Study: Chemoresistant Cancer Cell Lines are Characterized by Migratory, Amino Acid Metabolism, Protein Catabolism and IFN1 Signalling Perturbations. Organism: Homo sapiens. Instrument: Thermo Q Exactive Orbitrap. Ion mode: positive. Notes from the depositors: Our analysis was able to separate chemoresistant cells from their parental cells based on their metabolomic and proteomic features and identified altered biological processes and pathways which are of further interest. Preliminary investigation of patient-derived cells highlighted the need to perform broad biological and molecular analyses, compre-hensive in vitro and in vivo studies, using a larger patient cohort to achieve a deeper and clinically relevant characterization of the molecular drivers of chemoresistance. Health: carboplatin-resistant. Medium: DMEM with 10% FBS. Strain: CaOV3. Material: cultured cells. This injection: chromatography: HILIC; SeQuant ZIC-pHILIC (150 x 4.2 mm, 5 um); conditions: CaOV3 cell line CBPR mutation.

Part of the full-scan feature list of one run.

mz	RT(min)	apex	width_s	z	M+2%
144.9871	1.31	6.1e6	18	-	-
492.3242	3.02	1.5e7	6	1	6
1194.8200	3.08	2.2e7	8	1	32
934.6407	3.08	9.3e6	7	1	20
369.2999	3.09	1.6e7	15	-	-
490.3451	3.11	1.2e7	12	1	-
351.2892	3.11	6.2e6	14	-	-
680.4792	3.12	1.9e8	11	1	12
709.3773	3.12	1.2e7	15	1	58
1070.7572	3.12	8.7e6	6	1	25
663.4537	3.14	5.2e7	11	1	13
386.3266	3.14	1.1e7	14	1	-
388.3423	3.14	1.1e7	13	1	-
473.3184	3.14	8.4e6	11	1	-
391.2843	3.15	1.6e8	13	1	-
750.4063	3.15	8.3e7	14	1	57
425.3625	3.15	2.2e7	12	-	-
149.0232	3.15	1.9e7	25	-	-
371.3159	3.15	1.1e7	13	1	-
1000.7882	3.15	8.2e6	9	1	30
741.6402	3.17	1.6e7	15	-	-
403.2326	3.17	7.5e6	12	-	-
742.6370	3.20	7.3e7	16	1	11
675.6759	3.20	6.2e6	14	1	-
586.5407	3.20	5.8e6	16	-	-
808.5841	3.21	1.8e7	24	1	-
757.5560	3.21	1.3e7	25	-	-
806.5677	3.21	9.2e6	20	1	-
792.5903	3.21	7.0e6	25	1	-
832.5850	3.21	6.6e6	16	-	-
780.5516	3.21	5.9e6	15	1	-
731.5413	3.23	2.4e7	23	-	-
834.5988	3.23	6.1e6	17	1	-
810.5993	3.24	1.6e7	30	1	-
355.3683	3.24	6.7e6	25	1	-
338.3417	3.26	1.2e8	35	1	3
784.5841	3.26	4.2e7	28	1	-
812.6143	3.26	1.2e7	33	-	-
714.6053	3.27	1.2e8	50	1	-
758.5683	3.27	1.2e8	31	1	-
732.5531	3.27	9.8e7	32	1	15
730.5378	3.27	5.2e7	23	-	-
761.5871	3.27	3.4e7	43	-	-
704.5218	3.27	3.2e7	24	1	-
756.5529	3.27	2.9e7	23	-	-
713.6083	3.27	2.8e7	49	-	-
782.5681	3.27	1.9e7	25	1	-
794.6068	3.27	8.5e6	31	1	-
359.3156	3.27	6.4e6	34	-	-
786.5996	3.29	7.3e7	41	-	-
354.3365	3.30	6.4e6	23	1	-
760.5830	3.32	8.3e7	44	-	-
394.2893	3.32	4.1e7	32	-	-
706.5361	3.32	1.3e7	32	-	-
376.3419	3.33	1.5e7	27	1	-
746.6033	3.33	6.8e6	10	-	-
813.6184	3.33	5.9e6	33	-	-
718.5771	3.35	1.3e7	36	1	-
336.3263	3.35	6.6e6	33	-	-
393.2860	3.36	1.6e8	32	-	-
787.6033	3.36	3.4e7	40	1	10
716.6115	3.36	1.4e7	49	-	-
703.5737	3.36	1.2e7	43	-	-
744.5926	3.36	1.2e7	27	1	-
762.5912	3.36	1.1e7	36	1	-
390.3213	3.36	9.8e6	25	-	-
701.5583	3.36	9.1e6	23	-	-
746.6109	3.36	9.0e6	43	-	-
376.2591	3.38	3.1e7	29	1	-
707.5420	3.38	5.8e6	25	1	-
395.2926	3.39	6.3e6	23	-	-
770.6078	3.41	6.7e6	39	-	-
279.1591	3.44	2.0e7	19	-	-
348.3108	3.44	1.1e7	27	-	-
768.5301	3.44	6.9e6	20	-	-
387.3104	3.45	2.1e8	14	1	4
404.3370	3.47	2.4e7	14	1	4
286.2378	3.47	6.1e6	26	-	-
686.5737	3.48	1.2e8	42	1	-
685.5769	3.48	2.8e7	42	-	-
409.2929	3.48	6.1e6	13	1	-
658.5429	3.51	1.3e7	31	1	-
290.1420	3.51	1.1e7	10	1	-
454.3894	3.53	3.7e7	37	-	-
688.5793	3.59	1.2e7	43	-	-
367.1321	3.63	6.8e7	11	1	4
428.3730	3.65	3.1e7	39	1	-
452.3736	3.66	1.5e7	33	-	-
455.3926	3.66	1.2e7	39	1	-
331.2843	3.66	6.9e6	47	-	-
426.3578	3.72	2.7e8	33	1	-
424.3421	3.74	2.3e7	28	-	-
399.3299	3.75	1.1e7	33	-	-
562.4491	3.77	7.3e6	9	1	-
400.3421	3.78	1.6e8	32	1	4
207.1592	3.78	1.1e8	11	1	2
224.1857	3.81	8.0e7	11	1	-
398.3264	3.85	4.7e7	28	-	-
522.3557	3.85	9.0e6	31	-	-
496.3402	3.86	1.1e7	26	-	-
335.1059	3.88	1.8e8	12	1	4
160.0427	3.88	5.6e7	12	1	6
176.0706	3.88	1.9e7	12	-	-
357.0879	3.88	7.9e6	11	1	-
352.1324	3.89	7.7e7	11	1	4
373.3141	3.89	1.7e7	33	1	-
340.2595	3.91	1.6e7	22	2	-
372.3107	3.94	7.0e7	31	-	-
172.0969	3.95	1.1e7	9	1	-
370.2949	3.97	8.2e6	29	-	-
558.4540	4.03	1.7e8	28	1	7
557.4573	4.04	4.3e7	28	-	-
309.1267	4.10	2.4e7	25	1	5
220.1908	4.18	1.1e7	20	-	-
203.1642	4.19	5.6e6	23	-	-
344.2793	4.21	9.8e6	25	1	-
413.3069	4.21	9.3e6	20	1	-
430.3336	4.27	1.4e7	19	-	-
185.1537	4.27	1.1e7	25	-	-
448.3443	4.27	8.8e6	19	-	-
586.4855	4.33	1.3e8	29	1	8
585.4888	4.36	3.3e7	28	-	-
190.0897	4.37	6.3e6	15	-	-
340.2594	4.46	1.4e7	7	2	-
352.1324	4.48	3.0e7	5	1	-
244.2013	4.48	2.8e7	5	-	-
180.1020	4.48	1.7e7	5	1	-
274.1075	4.48	9.0e6	4	1	-
281.0955	4.48	8.5e6	5	1	-
234.2065	4.48	6.6e6	6	-	-
204.1232	4.49	4.4e7	4	1	-
238.1075	4.49	2.2e7	4	1	-
599.4018	4.49	2.1e7	5	1	-
240.1231	4.49	1.9e7	4	-	-
515.1701	4.49	1.4e7	5	1	-
176.0744	4.49	1.3e7	5	-	-
528.1799	4.49	1.2e7	4	1	-
256.1756	4.49	8.4e6	4	-	-
239.1492	4.49	8.0e6	4	-	-
545.2071	4.49	7.0e6	4	1	-
201.1124	4.49	6.6e6	4	-	-
235.1177	4.49	6.2e6	4	-	-
158.1177	4.49	5.8e6	5	-	-
425.1378	4.51	2.9e7	5	1	6
195.1229	4.51	1.2e7	5	-	-
236.1858	4.51	9.5e6	4	-	-
243.1339	4.51	9.4e6	4	1	-
252.1442	4.51	9.2e6	4	-	-
226.1074	4.51	7.6e6	4	-	-
217.1072	4.51	7.0e6	4	-	-
219.1592	4.51	5.8e6	4	-	-
456.1260	4.52	1.9e8	9	1	10
227.1755	4.52	1.1e8	9	1	8
194.0814	4.52	4.8e7	6	1	-
376.3420	4.54	8.5e6	21	1	-
481.2119	4.66	6.9e6	14	1	8
190.1075	4.66	5.6e6	11	-	-
373.2331	4.74	1.0e8	23	1	3
192.0690	4.74	1.7e7	12	1	-
615.4033	4.75	6.0e6	19	1	17
349.2644	4.78	5.8e6	26	-	-
171.1129	4.83	7.0e6	74	-	-
246.1699	4.90	8.4e7	15	1	1
212.0952	5.01	8.1e7	78	1	-
147.9836	5.07	7.6e6	102	-	-
146.9804	5.16	1.6e8	111	-	-
114.0915	5.16	6.1e7	62	1	-
144.9822	5.18	3.6e8	112	-	-
103.9555	5.24	1.8e7	107	-	-
145.9854	5.24	1.7e7	106	-	-
118.0864	5.24	9.1e6	123	-	-
105.9537	5.24	8.6e6	101	-	-
160.0758	5.51	1.7e7	62	-	-
353.1164	5.65	1.8e7	74	1	-
234.9190	5.69	5.6e6	116	-	-
237.9112	5.81	2.1e7	118	-	-
233.9148	5.89	1.1e8	125	-	-
235.9130	5.89	9.5e7	123	-	-
324.8455	5.89	7.2e7	132	1	-
415.7765	5.89	2.1e7	113	-	-
192.8876	5.89	6.8e6	115	-	-
194.8858	5.89	6.2e6	114	-	-
322.8473	5.96	5.3e7	132	1	-
326.8437	5.96	3.2e7	131	-	-
413.7783	5.96	3.1e7	118	-	-
411.7801	5.96	1.7e7	117	-	-
417.7747	5.96	6.1e6	113	-	-
500.7132	6.30	5.7e6	89	1	-
502.7114	6.31	1.2e7	91	1	89
387.2488	6.98	6.9e6	14	1	-
218.2116	7.02	1.1e7	15	1	-
475.3255	7.02	7.2e6	7	1	-
453.3437	7.04	3.6e8	15	1	4
679.5108	7.04	1.9e8	14	1	10
470.3702	7.04	1.1e8	13	1	5
696.5376	7.04	4.3e7	11	1	9
453.8453	7.04	1.4e7	10	1	-
701.4933	7.04	6.4e6	8	1	-
340.2594	7.05	2.1e8	18	2	-
227.1754	7.07	4.8e8	6	1	3
